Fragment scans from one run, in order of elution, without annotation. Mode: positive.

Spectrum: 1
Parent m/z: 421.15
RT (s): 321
M/Z	rel. int.
109.0646	162
171.1175	174
241.1230	161
269.1191	173
279.1376	152
283.1324	155
297.1116	152
297.1478	198
311.1274	156
311.1639	210
329.1389	191
339.1596	229
357.1329	224
357.1721	225
385.1667	240
403.1373	203
403.1827	393
421.1480	1000

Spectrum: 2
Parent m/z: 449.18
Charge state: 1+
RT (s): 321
M/Z	rel. int.
109.0648	443
269.1168	400
279.1381	412
283.1325	519
293.1535	424
297.1480	417
307.1330	424
321.1480	413
325.1434	555
339.1594	654
343.1548	447
353.1376	430
367.1542	564
385.1653	708
413.1585	483
417.1600	414
431.1690	1000
447.3444	653

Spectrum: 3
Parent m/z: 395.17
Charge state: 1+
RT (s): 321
M/Z	rel. int.
182.0812	515
215.1072	409
229.1221	328
257.1163	328
267.1381	343
271.1329	447
285.1485	591
299.1279	382
303.1592	357
313.1431	679
317.1390	405
331.1194	337
331.1543	784
341.1385	348
349.1661	381
359.1494	875
377.1607	772
395.1716	1000

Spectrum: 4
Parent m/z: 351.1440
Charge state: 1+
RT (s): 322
M/Z	rel. int.
171.1169	287
199.1113	272
203.1065	281
213.1276	267
227.1070	325
241.1227	380
245.1164	359
259.1327	379
269.1181	304
273.1124	269
287.1276	646
287.1637	348
305.1385	508
315.1223	368
315.1592	324
333.1335	583
333.1707	362
351.1437	1000

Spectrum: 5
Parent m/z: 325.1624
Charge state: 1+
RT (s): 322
M/Z	rel. int.
159.1172	48
173.0963	69
187.1119	61
191.1067	55
201.0913	50
205.1223	50
215.1077	50
219.1014	71
233.1169	62
243.1376	52
247.0962	47
261.1118	73
261.1488	60
279.1224	64
289.1432	73
307.1172	80
307.1537	110
325.1623	1000

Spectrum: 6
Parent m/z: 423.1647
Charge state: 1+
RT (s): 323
M/Z	rel. int.
121.0647	221
215.1066	234
229.1220	218
267.1385	218
271.1337	248
285.1136	212
295.1321	212
299.1279	314
313.1430	381
331.1544	216
341.1388	374
341.1762	208
345.1327	223
359.1499	364
377.1602	218
387.1407	387
405.1527	436
423.1637	1000

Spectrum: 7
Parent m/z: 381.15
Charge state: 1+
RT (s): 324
M/Z	rel. int.
157.1012	333
215.1070	370
229.1224	433
243.1387	388
257.1171	437
271.1329	519
275.1274	350
289.1434	447
299.1271	552
299.1638	388
303.1225	354
317.1385	745
335.1494	572
345.1337	512
345.1705	413
363.1445	864
363.1821	360
381.1541	1000

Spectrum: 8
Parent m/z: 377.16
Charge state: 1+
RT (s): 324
M/Z	rel. int.
157.1011	110
211.1120	112
225.1279	114
243.1375	139
253.1222	122
257.1175	149
267.1382	167
271.1331	151
285.1482	166
295.1324	149
299.1288	135
313.1432	278
317.1395	108
331.1543	292
341.1390	158
359.1492	262
359.1892	117
377.1595	1000

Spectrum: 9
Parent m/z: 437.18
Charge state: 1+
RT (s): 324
M/Z	rel. int.
109.0648	622
147.0802	486
157.1014	487
173.0959	534
227.1075	490
239.1072	485
253.1232	490
309.1477	500
313.1433	596
327.1595	849
341.1392	508
355.1549	761
359.1501	490
373.1680	850
383.1460	599
401.1608	714
405.1608	507
419.1751	1000

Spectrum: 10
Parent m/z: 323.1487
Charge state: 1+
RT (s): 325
M/Z	rel. int.
95.0492	212
119.0855	243
157.1016	223
161.0962	225
171.1172	285
189.0910	230
199.1118	271
203.1064	254
217.1224	333
231.1379	332
241.1225	240
245.1169	314
259.1331	502
277.1438	372
287.1277	322
305.1383	654
305.1750	372
323.1486	1000

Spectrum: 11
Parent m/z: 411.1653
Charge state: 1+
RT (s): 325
M/Z	rel. int.
157.1012	493
227.1074	455
241.1231	469
243.1380	440
245.1167	478
259.1334	469
269.1173	593
283.1323	462
287.1275	588
301.1428	688
315.1220	525
329.1383	805
333.1337	542
347.1497	1000
365.1608	473
375.1444	902
393.1528	985
411.1616	940

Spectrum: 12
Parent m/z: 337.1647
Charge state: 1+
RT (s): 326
M/Z	rel. int.
159.1171	322
171.1171	396
173.0960	319
203.1068	331
213.1271	379
217.1221	351
231.1009	343
231.1374	321
245.1164	390
255.1383	322
273.1127	318
273.1486	664
291.1233	411
291.1594	423
301.1427	561
319.1175	469
319.1548	813
337.1650	1000

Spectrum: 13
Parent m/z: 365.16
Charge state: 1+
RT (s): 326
M/Z	rel. int.
157.1014	222
171.1170	260
199.1118	249
213.1277	270
241.1224	341
255.1382	400
259.1332	265
273.1488	348
283.1331	320
287.1282	312
301.1138	233
301.1438	660
305.1385	219
319.1547	510
329.1386	528
347.1504	625
347.1877	240
365.1610	1000

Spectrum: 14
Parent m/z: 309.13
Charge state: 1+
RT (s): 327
M/Z	rel. int.
117.0910	419
157.1013	304
159.1168	383
161.0963	295
171.1167	335
175.1122	304
189.0912	356
203.1068	508
217.1225	555
231.1007	381
245.1174	652
245.1537	473
263.1280	576
273.1121	342
273.1486	371
291.1236	572
291.1591	653
309.1325	1000

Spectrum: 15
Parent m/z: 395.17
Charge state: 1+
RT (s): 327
M/Z	rel. int.
215.1072	321
225.1278	359
229.1227	336
243.1378	311
257.1177	428
271.1331	421
285.1482	525
289.1435	322
299.1276	384
303.1591	383
313.1434	590
317.1389	378
331.1543	839
341.1384	309
349.1647	396
359.1493	572
377.1613	896
395.1702	1000

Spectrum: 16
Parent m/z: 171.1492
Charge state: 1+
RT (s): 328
M/Z	rel. int.
83.0856	121
89.0710	749
171.1493	1000

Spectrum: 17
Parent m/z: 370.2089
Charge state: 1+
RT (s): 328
M/Z	rel. int.
89.0598	92
189.0915	51
208.1195	1000
243.1366	45
250.1275	54
271.1308	76
289.1412	117
293.1362	51
306.1375	48
307.1514	95
317.1360	98
334.1318	49
335.1099	70
335.1466	190
338.1223	46
353.1204	63
353.1577	108
370.2054	973

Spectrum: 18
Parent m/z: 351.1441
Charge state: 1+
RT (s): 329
M/Z	rel. int.
171.1171	239
199.1122	226
217.1222	219
227.1069	254
241.1226	310
245.1166	249
259.1329	336
269.1528	225
273.1127	274
273.1486	221
287.1277	449
287.1642	274
305.1383	431
315.1222	259
315.1587	385
333.1339	571
333.1707	350
351.1433	1000

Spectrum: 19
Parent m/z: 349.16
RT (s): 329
M/Z	rel. int.
157.1013	458
197.1322	466
215.1076	536
225.1273	421
229.1216	433
243.1378	549
257.1172	480
257.1531	519
267.1381	466
271.1336	423
285.1128	431
285.1485	937
289.1445	436
303.1229	547
303.1591	797
313.1436	542
331.1183	546
331.1548	1000

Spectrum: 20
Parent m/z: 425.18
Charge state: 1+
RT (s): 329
M/Z	rel. int.
119.0856	611
173.0963	698
215.1068	671
241.1231	566
245.1172	582
255.1378	597
283.1323	675
287.1273	611
301.1071	589
301.1431	748
315.1222	635
315.1588	587
325.1427	635
329.1378	852
343.1548	1000
361.1679	858
389.1614	983
407.1752	913

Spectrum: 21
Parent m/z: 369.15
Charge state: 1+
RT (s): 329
M/Z	rel. int.
157.1015	364
161.0961	402
199.1116	399
203.1066	433
217.1221	462
227.1074	406
245.1173	643
259.1331	745
263.1274	387
273.1121	406
277.1432	448
287.1277	643
291.1223	465
305.1380	1000
323.1501	449
333.1332	752
351.1433	898
369.1476	569

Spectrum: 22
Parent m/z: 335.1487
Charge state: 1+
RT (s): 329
M/Z	rel. int.
119.0856	193
143.0857	184
157.1014	203
159.1170	201
171.1167	204
187.1116	214
201.1274	188
215.1064	201
229.1225	302
243.1378	354
257.1171	186
271.1333	420
275.1289	188
289.1437	433
299.1277	232
317.1389	502
317.1755	201
335.1489	1000

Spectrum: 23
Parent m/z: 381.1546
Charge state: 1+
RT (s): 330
M/Z	rel. int.
119.0854	503
121.0647	596
145.1013	529
157.1013	530
171.1169	503
189.0907	568
231.1021	511
231.1377	624
241.1223	540
245.1166	547
259.1332	555
273.1480	615
287.1278	687
301.1430	1000
305.1385	578
319.1537	991
347.1496	991
365.1607	785

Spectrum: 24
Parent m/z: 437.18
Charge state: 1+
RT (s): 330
M/Z	rel. int.
109.0650	281
161.0964	255
253.1226	325
266.1364	273
267.1378	337
295.1325	305
299.1273	308
313.1429	304
327.1598	326
331.1544	255
341.1395	264
355.1547	462
359.1515	290
373.1656	510
383.1493	298
401.1588	508
419.1752	577
437.1823	1000

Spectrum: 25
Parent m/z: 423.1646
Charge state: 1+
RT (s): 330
M/Z	rel. int.
119.0859	269
173.0965	301
225.1277	334
253.1221	302
271.1328	282
285.1476	285
295.1323	273
299.1275	324
313.1430	346
341.1402	417
341.1730	331
345.1340	318
359.1494	508
359.1868	309
377.1602	321
387.1384	426
405.1517	578
423.1616	1000

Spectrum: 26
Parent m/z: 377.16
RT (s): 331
M/Z	rel. int.
157.1013	144
159.0802	146
171.1167	134
183.1174	145
225.1280	175
229.1231	137
253.1222	193
267.1385	173
271.1329	239
285.1485	194
295.1326	178
299.1277	180
313.1428	287
331.1542	303
341.1392	275
359.1497	472
359.1880	174
377.1596	1000

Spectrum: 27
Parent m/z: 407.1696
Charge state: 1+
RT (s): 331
M/Z	rel. int.
119.0855	188
173.0960	185
237.1274	198
241.1224	217
255.1380	248
283.1328	247
297.1480	325
301.1430	244
311.1271	207
315.1594	213
325.1437	351
329.1391	244
343.1546	454
353.1381	187
361.1675	299
371.1500	311
389.1611	500
407.1704	1000

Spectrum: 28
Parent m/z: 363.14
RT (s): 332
M/Z	rel. int.
157.1016	182
171.1171	191
213.1277	181
229.1223	208
243.1370	173
253.1227	180
257.1172	208
257.1533	196
271.1335	248
281.1537	183
299.1279	308
299.1639	333
317.1389	336
317.1752	196
327.1600	269
345.1337	276
345.1715	415
363.1439	1000

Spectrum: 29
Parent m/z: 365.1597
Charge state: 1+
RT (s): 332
M/Z	rel. int.
157.1013	220
171.1167	212
173.0963	196
199.1118	207
213.1270	198
241.1227	309
255.1379	314
257.1536	201
259.1334	260
273.1487	347
283.1328	259
287.1285	233
301.1435	554
319.1543	368
329.1381	375
347.1502	622
347.1874	227
365.1596	1000

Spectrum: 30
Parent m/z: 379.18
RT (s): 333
M/Z	rel. int.
157.1016	297
199.1122	277
241.1227	366
255.1380	352
269.1194	303
269.1527	365
273.1473	325
287.1281	360
297.1480	467
301.1436	310
315.1224	443
315.1589	690
333.1333	419
333.1703	305
343.1549	497
361.1275	507
361.1662	671
379.1772	1000

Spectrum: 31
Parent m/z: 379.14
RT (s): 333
M/Z	rel. int.
171.1169	251
227.1076	275
229.1223	236
241.1227	268
255.1380	281
269.1526	247
287.1281	249
287.1638	233
297.1479	380
301.1435	260
315.1230	324
315.1591	563
333.1331	259
333.1702	294
343.1547	435
361.1280	324
361.1661	575
379.1378	1000

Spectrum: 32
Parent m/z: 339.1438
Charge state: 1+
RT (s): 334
M/Z	rel. int.
119.0858	416
159.1169	395
173.0963	516
187.1122	574
215.1071	574
229.1223	497
231.1382	438
233.1168	483
247.1327	507
257.1182	404
261.1118	561
275.1280	810
293.1386	589
303.1224	559
303.1588	530
321.1340	773
321.1699	545
339.1427	1000

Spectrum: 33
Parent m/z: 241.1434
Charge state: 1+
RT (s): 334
M/Z	rel. int.
95.0855	187
107.0856	1000
119.0856	382
121.1013	328
123.0805	400
125.0962	812
135.1168	197
137.0962	204
145.1013	205
147.0806	249
159.1170	427
163.1119	829
165.0911	354
177.1275	361
181.1225	447
205.1225	778
223.1330	687
241.1433	419

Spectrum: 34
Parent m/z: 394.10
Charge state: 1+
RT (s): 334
M/Z	rel. int.
96.0808	1000
171.1168	36
284.1357	37
288.1286	33
302.1430	53
311.0277	121
313.1426	43
316.1230	35
330.1411	37
330.1748	51
331.1544	64
358.1693	35
359.1494	84
362.1616	40
376.1346	75
376.1830	79
377.1595	102
394.1021	511

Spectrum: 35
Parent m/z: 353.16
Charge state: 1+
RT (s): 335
M/Z	rel. int.
119.0855	375
145.1013	385
159.0804	342
171.1170	365
173.0964	420
215.1075	399
229.1226	617
243.1380	617
247.1325	427
257.1171	356
261.1477	335
271.1339	623
275.1288	442
289.1444	959
307.1550	518
317.1392	675
335.1502	922
353.1604	1000

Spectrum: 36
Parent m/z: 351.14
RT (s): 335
M/Z	rel. int.
171.1171	271
199.1118	311
203.1065	266
217.1230	280
231.1382	268
241.1228	327
245.1166	280
259.1322	327
269.1524	270
273.1120	285
287.1276	530
287.1641	339
305.1381	480
315.1221	325
315.1584	357
333.1336	501
333.1700	426
351.1436	1000

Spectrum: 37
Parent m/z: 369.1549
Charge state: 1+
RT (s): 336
M/Z	rel. int.
109.0650	452
173.0963	402
203.1064	515
217.1229	443
227.1074	421
231.1020	487
231.1381	449
245.1175	726
259.1326	645
263.1267	417
273.1120	614
287.1274	742
291.1222	617
305.1378	1000
323.1505	447
333.1330	907
333.1697	451
351.1416	974

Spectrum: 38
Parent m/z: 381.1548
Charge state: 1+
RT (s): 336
M/Z	rel. int.
157.1012	316
215.1073	350
229.1223	393
243.1378	347
257.1175	436
271.1326	497
289.1440	324
299.1274	437
299.1638	338
303.1228	373
317.1386	700
317.1750	346
335.1487	463
345.1336	408
345.1714	402
363.1440	654
363.1820	375
381.1524	1000

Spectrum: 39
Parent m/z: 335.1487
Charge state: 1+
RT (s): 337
M/Z	rel. int.
81.0701	204
119.0856	187
157.1016	187
159.1168	188
171.1170	190
187.1122	210
201.1277	204
215.1070	200
229.1223	287
243.1379	354
257.1163	241
271.1330	357
271.1689	216
289.1437	350
299.1275	251
317.1387	533
317.1750	247
335.1492	1000

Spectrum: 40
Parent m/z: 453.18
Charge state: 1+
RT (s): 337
M/Z	rel. int.
95.0493	663
114.0916	642
135.0805	550
173.0960	574
187.1118	558
211.1114	595
215.1066	535
269.1180	616
283.1318	559
329.1380	744
343.1552	628
357.1339	569
371.1486	788
389.1575	949
389.8131	569
417.1478	925
435.1602	986
447.3469	1000

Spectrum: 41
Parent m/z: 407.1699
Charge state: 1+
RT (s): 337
M/Z	rel. int.
199.1125	164
225.1273	149
241.1224	156
255.1372	177
269.1530	173
283.1328	229
297.1485	241
301.1434	204
311.1269	153
315.1591	191
325.1439	237
329.1396	188
343.1546	422
347.1524	214
361.1656	299
371.1477	219
389.1591	416
407.1711	1000

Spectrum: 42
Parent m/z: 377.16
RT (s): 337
M/Z	rel. int.
157.1018	138
171.1164	146
183.1172	147
225.1274	145
253.1226	158
267.1376	166
271.1330	214
285.1486	217
295.1325	161
299.1275	158
313.1429	314
313.1799	142
317.1387	208
331.1541	274
341.1391	212
359.1497	376
359.1878	169
377.1605	1000

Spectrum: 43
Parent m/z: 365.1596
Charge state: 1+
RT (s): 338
M/Z	rel. int.
157.1016	230
171.1168	213
199.1118	221
213.1273	270
241.1224	316
245.1172	241
255.1380	304
259.1328	297
273.1483	280
283.1330	385
287.1284	292
301.1436	626
305.1397	247
319.1546	443
329.1386	475
329.1754	207
347.1502	698
365.1607	1000

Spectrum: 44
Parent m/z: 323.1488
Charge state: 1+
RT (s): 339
M/Z	rel. int.
119.0856	244
161.0963	227
171.1170	282
175.1121	223
199.1123	224
203.1063	278
217.1224	387
231.1009	227
231.1376	314
241.1225	276
245.1170	278
259.1330	507
277.1436	417
287.1278	304
287.1638	291
305.1380	749
305.1745	372
323.1482	1000

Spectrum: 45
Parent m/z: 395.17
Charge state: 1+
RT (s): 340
M/Z	rel. int.
203.1071	331
225.1280	330
229.1225	327
243.1380	403
257.1164	334
267.1377	329
271.1326	500
285.1486	481
299.1277	369
303.1588	340
313.1431	582
317.1391	465
331.1541	854
341.1395	335
349.1658	443
359.1493	757
377.1599	768
395.1696	1000

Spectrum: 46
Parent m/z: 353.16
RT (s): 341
M/Z	rel. int.
145.1015	381
159.1172	340
173.0968	336
187.1120	368
215.1071	322
229.1226	547
233.1165	333
243.1384	552
247.1326	371
257.1173	385
271.1330	565
275.1277	484
289.1434	844
293.1390	384
307.1541	526
317.1386	729
335.1489	749
353.1593	1000

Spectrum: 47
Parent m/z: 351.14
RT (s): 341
M/Z	rel. int.
157.1013	227
171.1169	234
199.1117	231
203.1071	232
213.1281	232
217.1223	241
227.1071	278
241.1227	273
245.1171	256
259.1324	308
287.1277	396
287.1639	313
305.1377	428
315.1223	281
315.1587	354
333.1331	538
333.1706	463
351.1426	1000

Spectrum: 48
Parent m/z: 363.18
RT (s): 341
M/Z	rel. int.
115.0754	793
143.0704	1000
157.1015	137
171.1169	196
173.1324	228
177.0910	231
199.1114	135
233.1537	620
257.1164	150
271.1332	149
299.1277	168
299.1638	224
317.1387	211
317.1747	164
327.1593	202
345.1338	222
345.1708	283
363.1808	464

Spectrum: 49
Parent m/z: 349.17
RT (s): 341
M/Z	rel. int.
157.1015	359
171.1169	292
215.1072	381
229.1222	322
243.1375	347
257.1167	293
257.1533	376
267.1736	415
271.1327	345
285.1483	623
285.1841	292
303.1222	301
303.1589	556
313.1425	476
313.1794	291
331.1179	337
331.1541	685
349.1650	1000

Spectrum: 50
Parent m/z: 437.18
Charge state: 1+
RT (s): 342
M/Z	rel. int.
107.0856	276
109.0651	281
119.0859	311
133.1016	282
135.0802	303
211.1125	303
299.1280	287
309.1482	291
313.1430	325
327.1590	370
341.1380	344
355.1540	457
359.1497	387
373.1653	616
391.1809	310
401.1583	531
419.1710	604
437.1858	1000

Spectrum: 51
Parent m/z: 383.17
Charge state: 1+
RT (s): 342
M/Z	rel. int.
149.0963	415
173.0960	567
187.1115	465
191.1065	511
199.1116	435
217.1222	482
231.1375	446
241.1228	463
245.1176	444
259.1330	567
273.1487	671
287.1275	618
301.1431	1000
305.1383	470
319.1544	893
329.1384	411
347.1497	827
365.1598	887

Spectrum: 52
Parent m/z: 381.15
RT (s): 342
M/Z	rel. int.
171.1172	414
215.1071	471
229.1222	413
257.1169	504
271.1331	542
275.1283	417
289.1437	416
299.1273	520
299.1637	427
303.1227	368
317.1388	688
317.1752	397
335.1495	551
345.1337	454
345.1705	409
363.1443	752
363.1820	487
381.1531	1000

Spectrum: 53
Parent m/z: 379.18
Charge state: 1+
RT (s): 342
M/Z	rel. int.
171.1169	298
187.1117	248
241.1222	346
255.1377	345
269.1535	323
273.1487	356
287.1280	272
287.1602	280
297.1483	327
301.1068	248
301.1433	280
315.1227	321
315.1586	592
333.1707	324
343.1548	637
361.1274	399
361.1658	620
379.1755	1000

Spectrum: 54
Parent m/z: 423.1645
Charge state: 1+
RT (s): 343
M/Z	rel. int.
107.0857	201
109.0652	212
185.0966	199
215.1070	201
241.1221	214
299.1276	243
313.1429	281
341.1417	222
341.1736	236
345.1342	207
359.1487	361
359.1876	271
377.1563	247
387.1345	202
387.1861	296
405.1491	376
405.2028	274
423.1604	1000

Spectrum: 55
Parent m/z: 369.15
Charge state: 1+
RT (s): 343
M/Z	rel. int.
145.1011	542
171.1170	567
173.0961	594
175.1116	545
199.1123	584
203.1064	658
217.1226	640
231.1016	612
245.1167	916
259.1333	770
273.1124	697
287.1279	740
291.1230	934
305.1378	1000
323.1487	621
333.1331	824
351.1442	977
369.1493	700

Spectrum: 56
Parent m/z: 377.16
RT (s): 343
M/Z	rel. int.
157.1015	163
169.1005	152
211.1129	164
225.1275	187
239.1424	155
253.1228	158
267.1377	212
271.1329	220
285.1482	273
295.1320	160
299.1281	182
313.1428	348
317.1400	158
331.1540	284
341.1386	228
341.1754	162
359.1495	451
377.1589	1000

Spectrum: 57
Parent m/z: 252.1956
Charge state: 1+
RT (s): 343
M/Z	rel. int.
81.0700	60
93.0699	45
95.0855	74
105.0699	96
107.0856	124
119.0856	282
121.1011	48
124.1121	52
133.1012	100
147.0805	56
159.1170	85
161.0965	53
161.1326	490
175.1483	158
185.1327	61
203.1433	135
235.1693	50
252.1957	1000

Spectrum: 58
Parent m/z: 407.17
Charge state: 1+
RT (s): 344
M/Z	rel. int.
135.0804	128
145.1016	134
241.1229	153
255.1384	159
269.1165	148
269.1529	135
283.1324	172
297.1479	196
301.1431	169
315.1229	125
315.1591	159
325.1430	200
329.1385	220
343.1544	320
361.1650	224
371.1485	198
389.1583	392
407.1688	1000

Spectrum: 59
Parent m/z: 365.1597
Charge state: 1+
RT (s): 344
M/Z	rel. int.
152.0707	381
157.1013	238
171.1171	275
199.1118	246
213.1277	263
241.1220	368
255.1379	309
259.1325	296
273.1485	341
283.1328	298
287.1275	248
301.1432	605
319.1543	395
329.1382	421
329.1746	259
347.1495	615
347.1866	238
365.1593	1000

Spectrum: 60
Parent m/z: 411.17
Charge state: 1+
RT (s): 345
M/Z	rel. int.
81.0701	678
109.0648	789
119.0855	576
141.0912	748
173.0957	542
227.1069	528
231.1022	535
241.1236	552
255.1020	528
259.1328	656
287.1276	817
301.1433	581
315.1223	695
329.1384	801
333.1332	691
347.1497	1000
375.1408	756
393.1501	768

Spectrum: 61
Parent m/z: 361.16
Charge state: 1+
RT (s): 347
M/Z	rel. int.
133.1007	146
143.0858	142
169.1015	132
173.0963	154
183.1174	130
195.1174	136
209.1328	164
213.1278	138
241.1216	173
255.1380	156
269.1172	138
269.1532	186
283.1339	139
297.1480	363
315.1595	326
325.1440	175
343.1553	367
361.1648	1000

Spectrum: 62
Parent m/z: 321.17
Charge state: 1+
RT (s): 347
M/Z	rel. int.
101.0234	197
151.0755	376
165.0912	209
173.0965	181
187.1118	195
189.1275	247
207.1381	486
215.1069	188
229.1212	204
243.1378	243
257.1178	209
257.1536	300
275.1283	190
275.1642	203
285.1486	242
303.1235	185
303.1591	442
321.1699	1000

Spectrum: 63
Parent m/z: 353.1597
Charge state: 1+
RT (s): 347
M/Z	rel. int.
159.1171	339
173.0966	354
187.1121	406
201.1279	324
215.1068	412
229.1225	555
233.1169	354
243.1383	436
247.1328	473
257.1172	403
261.1481	367
271.1330	511
275.1280	432
289.1434	835
307.1540	518
317.1382	677
335.1491	880
353.1587	1000

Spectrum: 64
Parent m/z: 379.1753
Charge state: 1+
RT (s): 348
M/Z	rel. int.
157.1015	239
171.1168	236
227.1073	235
227.1433	241
241.1227	288
245.1168	225
255.1377	263
269.1540	302
273.1467	220
287.1281	264
297.1482	310
301.1434	272
315.1586	498
333.1697	334
343.1547	390
361.1281	265
361.1657	513
379.1753	1000

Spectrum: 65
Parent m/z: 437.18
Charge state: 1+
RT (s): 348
M/Z	rel. int.
121.0648	265
133.1013	228
185.0969	210
211.1128	222
267.1379	240
295.1321	215
309.1481	224
313.1429	297
327.1596	273
341.1393	269
345.1707	209
355.1540	340
359.1473	240
373.1653	384
391.1784	218
401.1573	382
419.1703	566
437.1841	1000

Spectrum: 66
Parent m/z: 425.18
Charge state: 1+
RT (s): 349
M/Z	rel. int.
109.0648	631
163.0755	664
171.1165	625
173.0963	635
227.1073	813
241.1218	719
269.1174	604
273.1128	637
283.1332	681
287.1278	763
301.1433	799
329.1387	852
343.1545	858
347.1491	680
361.1676	1000
371.1481	590
389.1588	833
407.1743	839

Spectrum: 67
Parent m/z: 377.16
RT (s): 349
M/Z	rel. int.
157.1013	147
171.1170	141
183.1165	149
211.1116	158
225.1283	147
253.1221	166
267.1377	165
271.1325	187
285.1484	204
295.1322	187
299.1279	185
313.1429	300
317.1384	191
331.1544	252
341.1383	225
359.1494	412
359.1876	163
377.1586	1000

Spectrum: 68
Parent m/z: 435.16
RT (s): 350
M/Z	rel. int.
109.0650	142
119.0859	128
123.0804	138
173.0966	134
211.1120	143
225.1282	125
325.1427	125
325.1798	124
343.1553	124
353.1762	121
371.1463	208
371.1869	122
389.1537	140
389.1976	128
399.1869	133
417.1431	144
417.2017	226
435.1593	1000

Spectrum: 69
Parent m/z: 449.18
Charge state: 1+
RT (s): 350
M/Z	rel. int.
105.0700	150
109.0648	162
119.0859	145
135.0806	169
157.1015	177
213.0909	156
215.1075	151
255.1392	149
297.1484	148
325.1431	164
339.1591	148
343.1549	167
367.1540	231
385.1646	246
403.1778	160
431.1644	261
447.3457	294
449.1840	1000

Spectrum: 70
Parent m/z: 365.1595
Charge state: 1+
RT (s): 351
M/Z	rel. int.
171.1168	223
213.1273	235
241.1224	347
245.1169	219
255.1378	346
257.1536	218
259.1332	238
273.1487	312
283.1330	318
287.1279	270
301.1433	520
305.1383	218
319.1542	447
329.1387	353
329.1745	241
347.1493	572
347.1872	306
365.1593	1000

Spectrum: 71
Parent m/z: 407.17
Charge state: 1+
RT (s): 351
M/Z	rel. int.
109.0649	147
183.1166	144
241.1225	146
255.1376	178
269.1532	164
283.1327	225
297.1477	290
301.1427	232
315.1588	215
325.1432	243
325.1793	163
329.1387	154
343.1542	343
361.1652	218
371.1482	291
389.1583	378
389.2066	147
407.1692	1000

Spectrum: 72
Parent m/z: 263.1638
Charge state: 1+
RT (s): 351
M/Z	rel. int.
135.0804	100
149.0961	111
157.1011	106
161.0962	243
171.1169	100
173.1325	128
175.1120	120
177.1274	100
179.1062	114
189.0908	110
189.1272	96
199.1117	129
203.1059	105
217.1223	183
221.1537	175
245.1154	111
245.1534	755
263.1642	1000

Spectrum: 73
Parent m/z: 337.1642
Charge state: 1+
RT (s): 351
M/Z	rel. int.
119.0856	263
157.1012	276
159.1168	249
171.1169	271
173.0965	273
185.1327	281
213.1274	281
217.1221	260
227.1434	252
231.1379	377
245.1533	322
255.1378	316
259.1318	322
273.1483	516
291.1587	402
301.1429	419
319.1541	738
337.1641	1000

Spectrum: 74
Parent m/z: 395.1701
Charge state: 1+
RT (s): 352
M/Z	rel. int.
157.1010	300
201.0912	278
215.1069	292
229.1222	378
243.1383	316
257.1536	268
271.1326	456
285.1483	498
289.1431	367
299.1271	387
303.1588	355
313.1427	593
317.1386	410
331.1540	724
349.1656	397
359.1492	536
377.1587	753
395.1700	1000

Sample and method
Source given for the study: environmental samples
Instrument: Q Exactive
Latitude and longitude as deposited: 34.85 N, 121.41 W
Material: seawater dissolved organic matter
Extract: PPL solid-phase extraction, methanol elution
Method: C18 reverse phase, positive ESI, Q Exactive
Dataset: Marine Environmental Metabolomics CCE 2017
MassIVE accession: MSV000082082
